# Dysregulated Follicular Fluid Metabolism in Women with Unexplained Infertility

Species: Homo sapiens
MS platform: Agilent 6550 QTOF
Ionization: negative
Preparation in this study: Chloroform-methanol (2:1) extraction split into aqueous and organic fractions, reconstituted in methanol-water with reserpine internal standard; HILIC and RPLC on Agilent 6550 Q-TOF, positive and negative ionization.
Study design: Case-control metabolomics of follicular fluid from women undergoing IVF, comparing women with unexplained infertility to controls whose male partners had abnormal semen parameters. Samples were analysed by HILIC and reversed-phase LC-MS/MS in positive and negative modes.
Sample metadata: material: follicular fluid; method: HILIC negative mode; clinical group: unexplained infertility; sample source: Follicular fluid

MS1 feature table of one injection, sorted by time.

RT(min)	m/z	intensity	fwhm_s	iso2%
12.57	265.0892	6.9e2	12	-
12.57	232.9191	5.0e2	20	-
12.58	290.0818	2.6e3	18	-
12.58	443.0922	6.1e2	44	-
12.58	455.2065	5.9e2	144	-
12.58	250.0728	5.7e2	5	-
12.58	224.8350	5.1e2	21	-
12.58	178.0342	5.0e2	19	-
12.58	306.0525	4.7e2	16	-
12.60	200.0523	1.0e3	18	-
12.60	260.9153	5.1e2	17	-
12.62	115.0002	6.8e2	69	-
12.62	217.0288	5.6e2	19	-
12.63	186.8698	1.1e3	233	-
12.63	277.0494	7.4e2	71	-
12.63	450.0668	4.6e2	31	-
12.66	261.8084	1.1e3	253	-
12.66	215.0256	1.1e3	15	-
12.66	174.0537	8.3e2	56	-
12.66	170.0138	6.9e2	48	-
12.66	332.9107	6.0e2	110	-
12.73	482.1508	1.1e3	12	-
12.73	257.9201	9.7e2	60	-
12.73	385.1009	7.1e2	23	-
12.73	297.0749	6.7e2	57	-
12.73	245.0927	5.4e2	24	-
12.73	270.9356	5.0e2	47	-
12.73	442.5644	4.5e2	27	-
12.75	562.1189	2.7e3	19	-
12.75	526.1424	1.4e3	19	-
12.75	207.0470	1.4e3	32	-
12.75	564.1164	1.1e3	18	-
12.75	155.0416	5.0e2	16	-
12.77	130.8860	1.1e3	64	-
12.77	482.1541	1.1e3	22	-
12.77	132.0635	8.9e2	19	-
12.77	321.0711	6.8e2	99	-
12.77	145.0111	5.8e2	66	-
12.77	154.0583	4.8e2	27	-
12.78	251.0335	1.2e3	152	-
12.78	420.0972	5.9e2	31	-
12.78	378.0912	5.7e2	14	-
12.78	233.0614	4.2e2	11	-
12.80	117.0165	7.7e2	37	-
12.80	563.1215	7.1e2	22	-
12.80	415.1037	6.3e2	31	-
12.80	245.0390	4.7e2	26	-
12.80	501.0622	4.7e2	24	-
12.82	193.8115	2.7e3	334	-
12.82	351.0883	9.2e2	12	-
12.82	127.0004	4.6e2	23	-
12.83	251.0724	2.7e3	19	-
12.83	373.8969	1.3e3	223	-
12.83	431.1167	9.4e2	132	-
12.83	261.8877	6.3e2	190	-
12.83	217.0428	6.1e2	17	-
12.83	432.1278	5.0e2	37	-
12.83	211.0582	5.0e2	11	-
12.83	419.0731	5.0e2	54	-
12.83	197.9538	4.3e2	12	-
12.86	296.0278	7.1e2	55	-
12.93	128.8889	1.0e3	114	-
12.93	399.0351	4.9e2	46	-
12.93	263.0484	4.4e2	22	-
12.95	281.0811	9.9e2	14	-
12.95	436.0714	7.2e2	129	-
12.95	524.5628	6.2e2	54	-
12.95	273.0306	5.3e2	18	-
12.95	369.0921	5.2e2	52	-
12.96	256.0552	7.5e2	142	-
12.96	354.1398	5.1e2	46	-
12.96	310.0909	5.1e2	66	-
12.96	166.0471	4.9e2	9	-
12.96	376.0963	4.6e2	36	-
12.96	479.0709	4.4e2	23	-
12.98	335.9237	1.3e3	193	-
12.98	369.0985	7.3e2	23	-
12.98	162.0374	7.1e2	10	-
12.98	206.0630	5.7e2	18	-
12.98	451.5726	5.4e2	8	-
12.98	427.1031	5.3e2	146	-
12.98	328.0133	5.3e2	109	-
12.98	119.0314	4.7e2	6	-
12.98	396.0962	4.6e2	53	-
12.98	401.0718	4.3e2	8	-
13.00	223.0410	1.4e3	35	-
13.00	196.0503	6.7e2	114	-
13.00	255.0128	6.4e2	155	-
13.00	212.9244	6.1e2	57	-
13.00	220.0634	5.9e2	14	-
13.00	312.9030	5.3e2	81	-
13.01	193.0491	1.6e3	66	-
13.01	351.0880	7.5e2	31	-
13.01	481.0567	5.1e2	64	-
13.01	110.0222	5.0e2	82	-
13.01	501.0614	5.0e2	104	-
13.03	365.0544	7.8e2	20	-
13.03	250.0700	7.5e2	30	-
13.03	367.0538	5.3e2	19	-
13.03	404.1371	4.9e2	13	-
13.03	121.0263	4.8e2	52	-
13.07	337.9206	1.0e3	218	-
13.13	128.0072	7.8e2	96	-
13.13	265.0876	7.1e2	101	-
13.13	260.9145	6.1e2	78	-
13.13	427.1070	5.3e2	19	-
13.13	424.0902	4.5e2	12	-
13.13	218.0577	4.3e2	19	-
13.15	524.0616	7.7e2	150	-
13.15	144.0273	7.3e2	46	-
13.15	162.0376	7.2e2	27	-
13.15	408.0637	4.7e2	28	-
13.15	488.1600	4.6e2	73	-
13.15	394.1003	4.6e2	35	-
13.17	430.1321	9.1e2	130	-
13.17	558.1941	6.6e2	42	-
13.17	129.0522	4.5e2	50	-
13.18	418.1165	1.8e3	147	-
13.18	151.0226	1.0e3	72	-
13.18	361.0941	9.7e2	101	-
13.18	187.0699	7.5e2	52	-
13.18	238.0474	6.9e2	102	-
13.18	250.0719	5.6e2	27	-
13.18	127.0006	5.3e2	11	-
13.18	473.1664	5.2e2	12	-
13.18	259.1255	5.1e2	15	-
13.18	177.9076	4.9e2	95	-
13.18	178.0328	4.3e2	26	-
13.18	118.9776	4.3e2	73	-
13.18	166.0450	4.3e2	8	-
13.20	289.0640	9.1e2	44	-
13.20	356.9888	9.1e2	74	-
13.20	254.0367	7.6e2	26	-
13.20	337.0723	6.6e2	26	-
13.20	442.0983	5.9e2	36	-
13.20	194.0415	5.6e2	15	-
13.20	333.0698	5.4e2	31	-
13.22	287.0674	1.2e3	11	-
13.22	146.8632	1.1e3	128	-
13.22	357.0835	1.0e3	86	-
13.22	164.9233	6.1e2	40	-
13.22	232.9201	5.7e2	47	-
13.22	383.1785	5.1e2	23	-
13.22	428.1193	4.2e2	92	-
13.25	350.1153	8.0e2	22	-
13.25	375.8941	6.4e2	86	-
13.25	306.0571	5.8e2	56	-
13.25	260.8115	5.4e2	222	-
13.32	316.0570	9.7e2	148	-
13.32	292.0983	6.9e2	30	-
13.32	367.0496	6.0e2	15	-
13.32	415.1076	5.2e2	32	-
13.32	473.1744	5.2e2	13	-
13.32	433.0621	5.0e2	48	-
13.32	445.0649	4.8e2	20	-
13.32	154.0580	4.7e2	49	-
13.32	461.1597	4.5e2	42	-
13.32	650.0672	4.4e2	108	-
13.34	172.0326	7.2e2	16	-
13.34	330.0778	5.7e2	65	-
13.34	369.0966	5.5e2	15	-
13.34	420.0921	5.1e2	46	-
13.34	401.1243	5.0e2	111	-
13.34	474.1621	4.6e2	30	-
13.38	331.1026	1.7e3	151	-
13.38	485.1655	5.2e2	42	-
13.41	132.0271	1.0e3	45	-
13.41	414.1393	7.1e2	151	-
13.41	487.0617	6.6e2	28	-
13.41	263.1017	4.8e2	46	-
13.41	194.9029	4.7e2	23	-
13.44	400.1239	1.1e3	143	-
13.44	114.0166	7.5e2	21	-
13.44	335.1232	6.7e2	94	-
13.44	321.0681	6.1e2	31	-
13.44	473.1497	5.6e2	13	-
13.44	339.0845	4.8e2	15	-
13.51	275.0482	1.1e3	137	-
13.51	402.1316	8.4e2	53	-
13.51	317.0217	5.8e2	43	-
13.55	174.0547	8.0e2	15	-
13.55	442.0995	6.3e2	13	-
13.55	442.0660	6.2e2	48	-
13.55	194.0428	5.6e2	34	-
13.55	140.0321	5.1e2	135	-
13.55	467.0903	5.0e2	15	-
13.55	126.0240	4.8e2	19	-
13.55	618.2965	4.3e2	84	-
13.59	265.0520	2.4e3	190	-
13.59	147.0261	2.2e3	30	-
13.59	269.0098	1.9e3	30	-
13.59	379.0785	9.2e2	142	-
13.59	411.1212	4.8e2	15	-
13.59	303.0669	4.5e2	80	-
13.59	449.0848	4.5e2	21	-
13.59	339.0760	4.5e2	23	-
13.59	502.0659	4.3e2	55	-
13.63	236.0729	9.5e2	41	-
13.63	147.0062	6.9e2	126	-
13.63	221.0617	6.8e2	97	-
